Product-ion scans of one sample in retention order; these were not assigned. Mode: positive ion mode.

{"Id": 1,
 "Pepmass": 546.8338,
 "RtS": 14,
 "x": [96.921, 112.896, 114.891, 120.010, 152.029, 181.973, 203.047, 216.929, 219.019, 222.867, 232.897, 240.838, 248.872, 251.039, 256.929, 282.837, 282.891, 283.031, 344.793, 344.871, 349.978, 372.799, 396.804, 396.999, 403.011, 410.796, 418.977, 434.961, 454.934, 456.952, 460.969, 461.971, 462.965, 476.840, 476.941, 514.933],
 "height": [45, 76, 12, 15, 15, 13, 28, 29, 20, 20, 60, 21, 12, 12, 16, 16, 13, 13, 15, 13, 13, 15, 13, 16, 100, 15, 42, 17, 13, 20, 24, 23, 53, 14, 81, 20]}

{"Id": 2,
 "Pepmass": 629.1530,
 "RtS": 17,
 "x": [204.024, 279.058, 315.082, 316.081, 337.062, 338.065, 339.067, 412.965, 629.152],
 "height": [1, 2, 13, 2, 100, 13, 3, 1, 6]}

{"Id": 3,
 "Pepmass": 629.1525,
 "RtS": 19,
 "x": [279.053, 315.079, 316.083, 337.062, 338.063, 339.069, 629.153],
 "height": [2, 11, 2, 100, 13, 2, 8]}

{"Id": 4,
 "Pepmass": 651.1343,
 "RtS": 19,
 "x": [199.992, 269.047, 271.064, 315.081, 316.081, 317.087, 331.056, 337.063, 353.040, 355.028, 357.031, 358.849, 359.044, 360.048, 375.018, 403.015, 649.119, 651.135],
 "height": [2, 8, 1, 100, 13, 1, 1, 3, 2, 2, 2, 1, 72, 5, 1, 2, 1, 34]}

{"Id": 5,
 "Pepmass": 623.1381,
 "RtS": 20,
 "x": [181.065, 186.963, 225.051, 243.063, 267.945, 269.937, 274.930, 287.055, 288.052, 291.934, 331.049, 331.948, 332.050, 333.057, 337.061, 349.056, 351.959, 393.971, 413.976, 415.970, 455.984, 475.989, 477.987, 478.985, 540.005, 558.013, 623.135],
 "height": [2, 2, 5, 2, 2, 4, 3, 11, 3, 2, 100, 2, 11, 3, 5, 13, 2, 4, 2, 2, 4, 4, 7, 2, 23, 7, 25]}

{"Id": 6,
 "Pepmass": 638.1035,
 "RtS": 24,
 "x": [160.063, 161.880, 190.004, 292.908, 293.100, 293.140, 294.066, 294.098, 295.876, 315.080, 327.118, 344.130, 347.018, 375.037, 381.025, 416.972],
 "height": [49, 4, 8, 10, 100, 9, 5, 13, 6, 23, 7, 7, 15, 5, 8, 5]}

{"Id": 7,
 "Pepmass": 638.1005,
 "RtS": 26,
 "x": [84.019, 132.063, 160.061, 161.065, 183.039, 214.056, 216.777, 247.096, 293.099, 294.100, 294.149, 295.104, 296.105, 303.037, 331.044, 337.063, 347.020, 348.027, 349.019, 462.144, 493.951, 604.930],
 "height": [4, 6, 18, 6, 5, 4, 3, 6, 100, 18, 3, 8, 5, 4, 5, 8, 8, 5, 5, 4, 4, 3]}

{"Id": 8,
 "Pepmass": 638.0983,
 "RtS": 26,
 "x": [160.062, 293.049, 293.099, 293.943, 294.101, 315.081, 316.139, 347.020, 375.009, 460.063, 532.976, 605.676, 620.960, 636.021],
 "height": [11, 2, 100, 5, 14, 7, 4, 16, 6, 3, 3, 3, 4, 5]}

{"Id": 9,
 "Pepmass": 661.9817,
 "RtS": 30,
 "x": [229.068, 282.994, 315.083, 316.073, 354.877, 366.015, 369.005, 375.007, 380.040, 386.896, 405.008, 412.063, 412.948, 419.099, 442.871, 450.979, 479.987, 516.936, 528.035, 568.750, 589.135, 622.021, 629.045, 659.995],
 "height": [7, 7, 100, 5, 7, 5, 9, 23, 7, 5, 5, 4, 6, 5, 6, 5, 7, 11, 6, 8, 7, 5, 6, 5]}

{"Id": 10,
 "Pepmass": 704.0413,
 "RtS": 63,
 "x": [353.782, 435.829, 446.926, 525.954, 592.570, 598.819, 602.002, 636.864, 642.987, 643.733, 644.013, 645.014, 646.022, 647.913, 654.829, 657.957, 661.850],
 "height": [4, 4, 5, 3, 6, 6, 5, 4, 5, 7, 100, 20, 9, 3, 4, 6, 5]}

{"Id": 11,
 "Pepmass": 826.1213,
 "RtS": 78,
 "x": [80.946, 167.993, 188.072, 205.098, 206.102, 209.076, 211.908, 228.078, 249.063, 333.945, 413.980, 457.984, 476.758, 481.823, 485.579, 540.004, 559.023, 565.968, 577.054, 621.820, 622.028, 622.915, 623.034, 644.015, 644.703, 670.663, 670.783, 679.899, 689.990, 693.840, 702.844, 712.972, 720.934, 765.981, 776.026, 810.913],
 "height": [5, 4, 17, 15, 4, 5, 5, 5, 7, 3, 3, 4, 3, 6, 4, 4, 4, 4, 5, 4, 100, 4, 25, 16, 3, 3, 3, 3, 3, 5, 3, 3, 3, 3, 4, 3]}

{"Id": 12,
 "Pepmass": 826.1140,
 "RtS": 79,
 "x": [188.071, 205.097, 206.099, 210.964, 227.077, 263.070, 373.970, 385.002, 445.036, 456.937, 529.886, 534.974, 539.995, 542.873, 582.934, 593.835, 621.204, 622.030, 623.037, 623.100, 624.046, 644.018, 656.637, 664.956, 665.882, 701.051, 731.727, 742.831, 756.837, 797.933],
 "height": [17, 57, 18, 8, 4, 5, 5, 7, 4, 7, 5, 5, 10, 7, 6, 8, 6, 100, 22, 7, 12, 6, 4, 6, 8, 7, 5, 6, 6, 4]}

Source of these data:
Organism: Homo sapiens
Instrument: maXis
Study: DrugMetabolism
Accession: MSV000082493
